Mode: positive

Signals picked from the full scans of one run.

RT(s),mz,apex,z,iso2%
461,387.182,1.2e4,-,-
461,406.263,5.4e3,-,-
461,303.216,4.7e3,1,-
461,574.386,3.7e3,-,-
461,689.400,3.0e3,-,-
461,281.247,2.7e4,-,-
461,850.552,9.9e3,1,33
461,344.243,9.5e3,1,-
461,766.568,8.3e3,-,-
461,798.546,8.2e3,1,-
461,360.221,8.0e3,-,-
461,764.541,7.5e3,1,-
461,437.194,6.4e3,1,-
461,776.526,6.2e3,1,-
461,785.583,6.0e3,-,-
461,848.535,5.3e3,1,-
461,175.146,5.1e3,-,-
461,189.165,4.7e3,-,-
461,161.133,4.6e3,-,-
461,537.215,4.6e3,-,-
461,880.577,4.4e3,1,-
461,824.554,4.1e3,-,-
461,207.174,3.9e3,-,-
461,723.498,3.9e3,-,-
461,667.423,3.2e3,1,-
461,870.529,3.2e3,-,-
462,325.212,2.7e4,1,-
462,854.561,2.1e4,1,15
462,495.245,1.9e4,1,-
462,794.500,1.7e4,1,-
462,768.581,1.5e4,-,-
462,361.234,1.5e4,-,-
462,820.510,1.3e4,1,-
462,835.663,1.3e4,-,-
462,413.265,1.2e4,1,-
462,707.375,1.1e4,-,-
462,335.164,1.0e4,1,-
462,834.595,1.0e4,-,-
462,393.199,1.0e4,1,-
462,639.387,9.5e3,1,51
462,846.521,9.5e3,1,-
462,790.559,8.4e3,-,-
462,301.075,7.9e3,-,-
462,341.160,5.5e3,-,-
462,461.186,5.4e3,-,-
462,833.593,5.1e3,-,-
462,742.476,5.1e3,1,-
462,193.159,4.4e3,-,-
462,362.243,3.7e3,-,-
462,693.445,3.6e3,-,-
462,376.319,3.5e3,1,-
462,752.799,3.5e3,-,-
462,775.363,3.4e3,-,-
462,179.143,3.3e3,-,-
462,163.149,3.2e3,-,-
462,719.460,3.0e3,1,-
462,334.166,3.0e3,-,-
462,546.483,6.7e3,1,-
462,614.448,5.5e3,1,-
462,876.569,5.5e3,1,67
462,769.488,5.1e3,-,-
462,833.581,5.0e3,-,-
462,709.375,3.7e3,1,-
462,878.582,3.7e3,1,-
462,265.246,6.8e3,-,-
462,713.444,4.2e3,-,-
463,357.300,5.4e3,1,-
463,494.317,7.2e3,-,-
464,538.343,6.2e3,-,-
464,415.235,6.8e3,-,-
464,185.115,4.7e3,-,-
465,353.264,5.5e3,-,-
465,416.314,6.8e3,1,-
465,338.340,4.5e3,-,-
466,460.272,3.7e3,-,-
468,125.087,9.1e3,-,-
468,217.107,6.5e3,-,-
468,210.127,5.5e3,1,-
468,217.104,6.2e3,-,-
468,115.964,3.2e3,-,-
468,574.383,2.1e4,1,-
468,577.412,1.3e4,-,-
468,104.107,7.4e3,-,-
469,99.513,9.3e3,-,-
469,331.262,5.2e3,-,-
469,375.225,5.0e3,-,-
469,362.237,3.6e3,-,-
470,265.253,2.3e4,1,-
470,441.252,9.4e3,1,-
470,247.244,7.9e3,-,-
470,338.340,4.7e3,-,-
470,536.371,2.0e4,-,-
470,167.989,3.1e3,-,-
470,512.501,2.4e4,1,5
470,558.352,8.1e3,1,-
471,679.509,1.1e4,1,-
471,438.504,3.2e3,-,-
471,578.416,1.9e4,1,-
471,229.142,5.3e3,-,-
471,196.312,3.7e3,-,-
471,220.023,3.5e3,-,-
471,289.254,3.4e3,-,-
471,363.182,2.1e4,1,38
471,197.173,2.0e4,-,-
471,351.225,7.4e3,1,-
471,600.401,7.1e3,1,-
471,345.209,4.2e3,1,-
471,400.304,4.0e3,-,-
471,167.985,3.0e3,-,-
472,91.505,1.1e4,-,-
472,484.469,4.4e3,1,-
472,165.990,7.5e3,-,-
472,229.139,5.3e3,-,-
472,812.611,3.3e3,-,-
472,371.099,9.2e3,1,19
472,355.070,6.8e3,1,-
473,559.130,1.8e4,1,31
473,387.304,3.3e3,1,-
473,811.478,3.1e3,-,-
473,100.510,4.0e3,-,-
474,100.957,5.0e3,-,-
474,284.910,3.0e3,-,-
474,445.336,4.3e3,-,-
475,98.961,1.3e4,-,-
475,140.996,1.2e4,-,-
475,863.508,5.4e3,-,-
475,142.988,5.2e3,-,-
475,516.386,4.4e3,1,-
475,279.092,2.3e4,-,-
475,837.492,5.3e3,-,-
476,337.104,3.3e3,-,-
476,565.364,1.3e4,1,8
476,143.959,8.1e3,-,-
476,229.142,6.2e3,-,-
476,186.981,5.5e3,-,-
477,184.986,1.5e4,-,-
477,472.362,7.7e3,-,-
477,217.107,7.2e3,-,-
477,384.309,3.4e3,-,-
477,428.335,8.1e3,1,-
477,889.524,5.1e3,-,-
477,166.106,4.8e3,-,-
478,169.026,6.6e3,-,-
478,604.436,3.4e3,-,-
479,821.525,3.0e3,-,-
479,494.590,2.4e4,-,-
479,322.346,6.4e3,1,-
479,145.954,3.3e3,-,-
479,536.408,8.2e3,-,-
479,421.270,3.8e3,-,-
480,125.986,2.4e4,-,-
480,310.312,6.1e3,-,-
480,382.318,3.1e3,-,-
481,389.197,5.3e3,-,-
481,111.020,4.4e3,-,-
481,496.372,2.7e4,1,-
481,542.357,2.7e4,1,5
481,518.354,1.2e4,1,-
481,333.277,8.4e3,1,-
481,377.241,4.6e3,1,-
481,562.421,4.4e3,1,-
481,564.339,4.2e3,-,-
481,833.584,1.4e4,-,-
482,217.104,6.1e3,-,-
482,762.602,4.3e3,-,-
482,422.301,4.6e3,-,-
482,280.098,3.8e3,-,-
483,538.423,1.4e4,1,-
483,229.139,6.1e3,-,-
483,247.167,4.1e3,-,-
483,560.407,9.5e3,-,-
484,489.361,7.8e3,1,-
484,913.524,5.5e3,-,-
484,445.331,3.6e3,-,-
484,184.073,1.2e4,-,-
484,466.535,3.2e3,1,-
484,540.532,1.6e4,1,-
485,199.188,7.3e3,-,-
485,461.264,7.2e3,1,-
486,395.219,2.0e4,1,36
486,774.541,5.1e3,-,-
486,739.510,3.5e3,-,-
486,445.336,3.5e3,-,-
487,236.073,4.6e3,-,-
488,546.390,1.3e4,1,7
488,748.525,1.4e4,1,23
488,568.371,5.9e3,1,-
489,625.390,1.8e4,1,8
489,380.208,1.4e4,1,36
489,820.516,1.4e4,1,24
489,413.264,1.3e4,1,-
489,896.535,9.2e3,1,20
489,872.537,7.5e3,1,-
489,665.465,7.5e3,-,-
489,844.522,6.1e3,1,-
489,713.441,4.4e3,-,-
489,742.559,4.2e3,-,-
489,876.569,3.8e3,1,-
489,405.261,2.7e4,-,-
489,581.364,2.7e4,1,6
